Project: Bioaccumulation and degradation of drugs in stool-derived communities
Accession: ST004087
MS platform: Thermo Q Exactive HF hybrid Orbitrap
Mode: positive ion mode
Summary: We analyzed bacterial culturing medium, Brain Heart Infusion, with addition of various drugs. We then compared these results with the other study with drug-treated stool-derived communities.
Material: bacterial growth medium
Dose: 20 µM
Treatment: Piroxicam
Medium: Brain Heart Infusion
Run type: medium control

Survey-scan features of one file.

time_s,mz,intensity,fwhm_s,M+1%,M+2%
140,265.1118,4.2e6,3,-,-
140,431.2321,1.3e6,4,-,-
140,441.2349,5.5e5,2,-,-
140,469.1882,5.5e5,3,-,-
140,81.0175,4.3e5,3,-,-
140,209.1285,2.3e6,4,-,-
140,524.3082,1.9e6,3,-,-
140,195.1606,1.8e6,2,-,-
140,242.1613,1.7e6,4,-,-
140,227.1521,1.2e6,2,-,-
140,264.1109,9.5e5,2,-,-
140,607.3814,7.6e5,2,-,-
141,295.1652,2.9e6,3,15,-
141,391.2080,7.7e5,2,-,-
141,656.2145,5.3e5,2,-,-
141,203.2231,4.3e6,2,11,-
141,196.0968,2.1e6,2,-,-
141,618.2592,1.6e6,2,-,-
141,300.0416,1.5e6,3,-,-
141,230.1520,1.2e6,2,-,-
141,334.1796,8.8e5,2,-,-
141,86.0605,6.2e5,3,-,-
142,330.1660,4.0e6,5,-,-
142,711.3606,1.8e6,2,61,-
142,233.0436,1.8e6,2,-,-
142,360.1920,1.6e6,2,-,-
142,550.7927,1.5e6,2,-,-
142,631.3450,1.1e6,2,49,-
142,359.2291,1.1e6,3,-,-
142,384.1894,8.8e5,2,-,-
142,286.1397,8.1e5,2,-,-
142,144.1018,3.5e6,2,-,-
142,182.0812,3.0e6,2,-,-
142,160.0968,2.1e6,2,-,-
142,588.3503,1.5e6,2,34,-
142,368.1220,1.5e6,3,-,-
142,479.2981,1.2e6,2,-,-
142,239.1137,1.2e6,2,-,-
142,370.1740,8.5e5,6,-,-
142,366.2019,7.3e5,2,-,-
142,379.2073,6.0e5,2,-,-
142,765.4868,5.5e5,2,-,-
142,626.3070,4.9e5,2,-,-
142,322.1762,4.6e6,2,-,-
142,360.1321,3.2e6,2,-,-
142,86.0998,2.5e6,3,-,-
142,86.0822,2.2e6,2,-,-
142,212.1393,2.1e6,2,-,-
142,461.2605,2.0e6,3,-,-
142,839.4477,1.7e6,2,-,-
142,356.1582,1.5e6,2,-,-
142,270.1560,1.5e6,2,-,-
142,358.1196,1.4e6,2,-,-
142,86.0917,9.6e5,4,-,-
142,242.1135,8.4e5,1,-,-
142,403.2546,6.6e5,2,-,-
142,618.3596,5.5e5,2,-,-
142,300.1918,5.5e5,2,-,-
143,313.1275,3.5e6,2,-,-
143,132.1143,2.2e6,2,-,-
143,318.2023,1.8e6,3,-,-
143,86.1120,1.8e6,2,-,-
143,102.0915,9.6e5,2,-,-
143,417.2338,7.3e5,2,-,-
143,329.1819,4.3e6,1,-,-
143,275.1713,3.9e6,2,-,-
143,249.1266,3.7e6,3,-,-
143,326.2074,3.6e6,4,-,-
143,320.1634,3.5e6,2,-,-
143,617.3289,1.5e6,2,-,-
143,547.2974,1.3e6,3,-,-
143,117.7273,4.4e6,1,-,-
143,104.0708,2.0e6,3,-,-
143,821.4396,1.8e6,3,69,-
144,118.4487,2.9e6,2,-,-
144,443.2860,2.9e6,3,-,-
144,236.1623,1.6e6,2,-,-
144,313.1436,8.9e5,7,-,-
144,462.3035,4.6e6,1,-,-
144,302.5216,3.2e6,2,-,-
144,257.1475,2.9e6,3,-,-
144,140.0682,2.6e6,3,-,-
145,117.7281,4.0e6,2,-,-
145,614.3058,2.0e6,4,-,-
145,527.3183,1.6e6,3,-,-
145,292.1654,4.3e6,2,-,-
145,62.0606,3.5e6,2,-,-
145,97.0763,1.4e6,1,-,-
145,64.0381,9.9e5,2,-,-
146,635.3397,4.3e6,4,37,-
146,326.1474,2.7e6,3,-,-
146,600.2461,2.6e6,2,-,-
146,70.0656,2.4e6,3,-,-
146,673.2961,1.9e6,4,-,-
146,408.2244,7.3e5,2,-,-
146,208.1809,3.8e6,2,-,-
146,518.2647,2.2e6,2,-,-
146,805.3912,2.1e6,2,63,-
146,300.1919,1.9e6,2,-,-
146,224.1394,1.8e6,2,-,-
146,243.1088,1.8e6,4,-,-
146,510.3288,1.4e6,2,-,-
146,389.2397,1.3e6,2,-,-
146,284.1967,1.1e6,2,-,-
146,371.2289,7.3e5,2,-,-
146,751.3667,6.5e5,2,-,-
146,423.2002,5.7e5,2,-,-
146,736.4296,4.9e5,2,105,-
146,102.0553,4.5e6,2,-,-
146,151.0579,2.8e6,2,-,-
146,276.1343,2.8e6,2,-,-
146,146.0813,2.3e6,2,-,-
146,747.3386,2.3e6,2,50,-
146,450.2448,1.6e6,2,-,-
146,61.0113,1.5e6,1,-,-
146,254.1614,1.4e6,2,-,-
146,87.0267,1.4e6,2,-,-
146,145.0973,1.3e6,2,-,-
146,814.4558,1.2e6,2,-,-
146,320.1622,1.1e6,2,-,-
146,486.2926,1.1e6,2,-,-
146,383.2290,9.9e5,2,-,-
146,345.2134,8.7e5,4,-,-
146,166.0532,7.7e5,2,-,-
146,112.1033,7.0e5,2,-,-
146,238.1552,5.4e5,2,-,-
146,121.0844,4.7e5,4,-,-
147,195.1606,3.4e6,2,15,-
147,417.2133,2.4e6,2,-,-
147,553.3346,2.1e6,4,-,-
147,242.1135,1.9e6,2,-,-
147,221.0921,1.9e6,2,-,-
147,141.0820,1.7e6,2,-,-
147,306.1473,1.6e6,2,-,-
147,100.0760,1.6e6,2,-,-
147,554.3329,1.3e6,2,-,-
147,157.1023,1.2e6,2,-,-
147,241.1548,1.0e6,2,-,-
147,401.2875,1.0e6,2,-,-
147,314.2077,7.7e5,2,-,-
147,364.1886,7.2e5,2,-,-
147,795.4251,6.5e5,2,-,-
147,473.2976,5.9e5,2,-,-
147,134.0313,5.8e5,2,-,-
147,407.2285,5.6e5,1,-,-
147,657.2467,4.8e5,2,-,-
147,74.0605,4.7e5,3,-,-
147,103.0546,3.3e5,4,-,-
147,796.3644,1.6e6,3,46,-
147,429.2708,1.3e6,4,-,-
147,126.1027,1.1e6,2,-,-
147,357.1772,1.1e6,4,-,-
147,217.1184,7.5e5,2,-,-
147,300.2029,6.2e5,2,-,-
147,185.0923,4.5e5,2,-,-
147,456.2820,4.4e5,2,-,-
147,304.1504,3.6e5,3,-,-
148,157.0973,1.4e6,2,-,-
148,163.0980,1.0e6,2,-,-
148,359.2291,7.3e5,3,-,-
148,231.1704,7.2e5,3,-,-
148,72.5997,6.7e5,2,-,-
148,447.2272,6.2e5,3,-,-
148,350.1729,5.4e5,2,-,-
148,244.1295,5.3e5,2,-,-
148,370.1740,5.2e5,3,-,-
148,130.0501,5.0e5,2,-,-
148,84.2664,4.7e5,2,-,-
148,272.1971,4.5e5,2,-,-
148,375.2126,3.7e5,3,-,-
148,295.1766,3.6e5,2,-,-
148,163.3489,3.3e5,2,-,-
148,84.0449,3.2e5,3,-,-
148,378.2025,3.4e6,3,26,-
148,72.4882,2.5e6,2,-,-
148,330.2026,1.9e6,3,-,-
148,270.1563,1.8e6,2,-,-
148,472.2766,1.8e6,2,19,-
148,652.9049,1.5e6,2,-,-
148,274.1762,1.4e6,3,-,-
148,72.4895,1.3e6,2,-,-
148,155.0815,1.3e6,2,-,-
148,84.0812,1.1e6,3,-,-
148,289.1395,8.8e5,2,-,-
148,263.1715,7.1e5,2,-,-
148,198.1238,7.1e5,2,-,-
148,163.1023,6.7e5,2,-,-
148,201.1235,6.1e5,3,-,-
148,525.3043,5.2e5,2,-,-
148,440.2507,4.3e5,2,-,-
148,182.9852,4.3e5,3,-,-
148,118.5973,4.1e5,2,-,-
148,176.0918,4.0e5,2,-,-
148,229.1184,3.7e5,4,-,-
148,411.2603,3.9e6,3,19,-
148,286.1762,3.8e6,2,18,-
148,86.0605,2.0e6,3,-,-
148,546.2928,1.6e6,2,32,-
148,357.2133,1.5e6,2,21,-
148,187.1078,1.4e6,2,-,-
